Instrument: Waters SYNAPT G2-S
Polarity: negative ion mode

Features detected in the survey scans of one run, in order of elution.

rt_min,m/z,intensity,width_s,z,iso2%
12.82,836.716,2.0e2,25,-,-
12.88,642.761,6.4e2,65,-,-
12.88,271.064,5.1e2,56,-,-
12.88,434.856,3.6e2,101,-,-
12.88,583.116,3.4e2,32,-,-
12.88,180.923,3.3e2,136,-,-
12.88,280.897,3.3e2,109,-,-
12.88,377.160,3.2e2,25,-,-
12.88,256.901,2.6e2,28,-,-
12.88,151.013,2.3e2,33,-,-
12.88,190.928,2.2e2,65,-,-
12.88,444.936,2.2e2,28,-,-
12.88,763.760,1.8e2,32,-,-
12.96,183.011,6.7e2,48,-,-
12.96,794.712,5.2e2,129,-,-
12.96,406.854,4.8e2,57,-,-
12.96,502.841,4.5e2,63,-,-
12.96,586.804,3.4e2,88,-,-
12.96,294.182,3.3e2,116,-,-
12.96,448.832,2.7e2,104,-,-
12.96,422.825,2.3e2,88,-,-
12.96,224.999,2.3e2,61,-,-
12.96,698.773,2.1e2,32,-,-
13.01,165.979,1.0e3,169,-,-
13.01,516.818,7.3e2,32,-,-
13.01,560.799,5.3e2,44,-,-
13.01,836.685,4.8e2,45,-,-
13.01,364.870,4.7e2,73,-,-
13.01,128.036,3.6e2,153,-,-
13.01,233.972,3.0e2,28,-,-
13.01,782.734,3.0e2,23,-,-
13.01,751.040,2.3e2,28,-,-
13.09,254.906,7.5e2,40,-,-
13.09,337.204,4.7e2,63,-,-
13.09,515.129,4.0e2,63,-,-
13.09,144.045,2.6e2,105,-,-
13.09,730.719,2.6e2,25,-,-
13.09,444.890,2.3e2,37,-,-
13.15,129.976,1.2e3,108,-,-
13.15,351.220,1.1e3,28,-,-
13.15,823.767,2.8e2,35,-,-
13.15,646.759,2.7e2,28,-,-
13.23,249.964,1.2e3,20,-,-
13.23,820.714,9.4e2,20,-,-
13.23,280.907,9.0e2,105,-,-
13.23,542.828,8.9e2,141,-,-
13.23,778.737,8.7e2,108,-,-
13.23,322.893,8.5e2,197,-,-
13.23,402.907,8.2e2,20,-,-
13.23,418.880,7.6e2,63,-,-
13.23,240.929,7.2e2,40,-,-
13.23,738.749,6.5e2,20,-,-
13.23,135.895,6.2e2,41,-,-
13.23,710.750,6.0e2,96,-,-
13.23,128.960,5.7e2,28,-,-
13.23,822.713,5.5e2,60,-,-
13.23,794.707,4.7e2,32,-,-
13.23,263.877,4.5e2,73,-,-
13.23,518.815,2.3e2,68,-,-
13.23,737.766,2.0e2,28,-,-
13.29,774.790,1.5e3,15,-,-
13.29,736.751,1.4e3,85,-,-
13.29,469.282,1.3e3,20,-,-
13.29,584.798,1.2e3,20,-,-
13.29,757.821,1.1e3,12,-,-
13.29,196.947,1.0e3,128,-,-
13.29,537.887,9.7e2,12,-,-
13.29,432.855,9.2e2,92,-,-
13.29,846.722,9.1e2,24,-,-
13.29,806.740,8.8e2,12,-,-
13.29,758.815,8.7e2,15,-,-
13.29,826.806,7.8e2,12,-,-
13.29,333.926,7.3e2,32,-,-
13.29,696.773,7.2e2,20,-,-
13.29,848.721,6.6e2,20,-,-
13.29,654.797,4.8e2,20,-,-
13.29,764.805,4.5e2,24,-,-
13.29,265.950,3.6e2,48,-,-
13.29,125.929,3.1e2,80,-,-
13.29,600.768,2.8e2,32,-,-
13.29,360.972,2.5e2,35,-,-
13.35,458.866,9.8e2,65,-,-
13.35,528.846,3.6e2,57,-,-
13.43,114.989,1.0e3,25,-,-
13.49,231.932,1.6e3,12,-,-
13.49,191.946,1.6e3,12,-,-
13.49,132.868,1.6e3,16,-,-
13.49,150.916,1.5e3,31,-,-
13.49,288.619,1.2e3,16,-,-
13.49,149.994,1.1e3,40,-,-
13.49,136.863,9.0e2,32,-,-
13.49,135.971,8.6e2,20,-,-
13.49,129.937,5.4e2,20,-,-
13.49,246.886,5.1e2,12,-,-
13.49,353.200,4.7e2,96,-,-
13.57,224.061,1.6e3,23,2,-
13.57,184.877,1.2e3,13,-,-
13.57,238.077,1.0e3,16,-,-
13.57,168.989,1.0e3,25,-,-
13.57,231.871,2.9e2,28,-,-
13.62,240.911,1.0e3,28,-,-
13.62,246.074,6.5e2,16,-,-
13.62,326.902,5.3e2,32,-,-
13.62,265.828,5.1e2,15,-,-
13.62,505.800,3.3e2,20,-,-
13.70,482.812,8.0e2,20,-,-
13.70,443.831,6.0e2,28,-,-
13.70,550.799,5.6e2,24,-,-
13.70,217.861,5.0e2,20,-,-
13.70,428.793,4.6e2,56,-,-
13.70,225.897,4.3e2,28,-,-
13.70,260.864,3.9e2,28,-,-
13.70,401.834,3.9e2,39,-,-
13.70,618.782,3.8e2,56,-,-
13.70,456.754,2.8e2,16,-,-
13.70,199.942,2.6e2,20,-,-
13.70,416.846,2.6e2,48,-,-
13.76,149.908,1.1e3,52,-,-
13.76,167.918,1.0e3,56,-,-
13.76,291.883,1.0e3,44,-,-
13.76,263.866,9.6e2,23,-,-
13.76,278.853,8.8e2,28,-,-
13.76,323.855,8.7e2,41,-,-
13.76,163.942,8.5e2,33,-,-
13.76,350.858,8.4e2,16,-,-
13.76,218.868,7.6e2,20,-,-
13.76,418.846,7.1e2,28,-,-
13.76,427.859,7.0e2,33,-,-
13.76,391.844,6.1e2,44,-,-
13.76,395.780,6.0e2,20,-,-
13.76,237.908,5.7e2,52,-,-
13.76,605.758,5.7e2,15,-,-
13.76,537.767,5.2e2,36,-,-
13.76,185.884,5.1e2,23,-,-
13.76,191.936,4.9e2,56,-,-
13.76,498.785,4.5e2,15,-,-
13.76,196.913,4.5e2,36,-,-
13.76,459.829,4.5e2,64,-,-
13.76,439.888,4.4e2,64,-,-
13.76,247.894,4.2e2,48,-,-
13.76,245.896,4.2e2,52,-,-
13.76,285.908,3.7e2,48,-,-
13.76,407.817,3.6e2,28,-,-
13.76,437.848,3.6e2,36,-,-
13.76,137.900,3.3e2,28,-,-
13.76,452.812,3.3e2,33,-,-
13.76,379.818,3.2e2,28,-,-
13.76,776.636,3.2e2,15,-,-
13.76,592.728,3.1e2,16,-,-
13.76,686.776,2.6e2,35,-,-
13.76,342.825,2.3e2,28,-,-
13.76,439.785,1.5e2,15,-,-
13.82,488.828,1.3e3,33,1,-
13.82,365.886,1.1e3,36,1,-
13.82,492.805,1.0e3,39,-,-
13.82,240.903,9.3e2,33,-,-
13.82,143.936,9.3e2,39,-,-
13.82,117.936,6.5e2,36,-,-
13.82,233.932,5.4e2,35,-,-
13.82,388.802,4.6e2,20,-,-
13.82,290.886,4.5e2,24,-,-
13.82,469.784,4.1e2,24,-,-
13.82,205.934,4.1e2,24,-,-
13.82,463.767,4.0e2,36,-,-
13.82,486.787,4.0e2,24,-,-
13.82,506.770,3.8e2,35,-,-
13.82,190.874,3.5e2,28,-,-
13.82,178.978,3.3e2,69,-,-
13.82,346.841,3.3e2,44,-,-
13.82,149.929,3.0e2,56,-,-
13.82,162.934,2.9e2,44,-,-
13.82,576.755,2.8e2,24,-,-
13.82,245.876,2.7e2,28,-,-
13.82,591.722,2.7e2,23,-,-
13.82,379.825,2.6e2,36,-,-
13.82,456.790,2.4e2,24,-,-
13.82,673.743,2.3e2,44,-,-
13.82,367.862,2.2e2,20,-,-
13.82,410.811,2.2e2,44,-,-
13.82,423.818,2.0e2,20,-,-
13.89,211.909,1.0e3,56,-,-
13.89,556.814,7.5e2,33,-,-
13.89,294.829,6.7e2,36,-,-
13.89,359.870,6.3e2,28,-,-
13.89,206.973,5.0e2,36,-,-
13.89,495.740,4.4e2,24,1,-
13.89,335.890,4.1e2,75,-,-
13.89,575.760,2.9e2,36,-,-
13.89,490.813,2.9e2,21,-,-
13.89,148.900,2.7e2,44,-,-
13.89,514.786,2.4e2,47,-,-
13.89,692.795,2.3e2,20,-,-
13.89,610.769,2.2e2,21,-,-
13.89,187.883,2.0e2,31,-,-
13.89,728.696,1.8e2,33,-,-
13.89,203.903,1.3e2,24,-,-
13.95,624.802,5.5e2,36,-,-
13.95,294.831,4.7e2,43,-,-
13.95,595.699,3.9e2,28,-,-
13.95,511.853,2.6e2,36,-,-
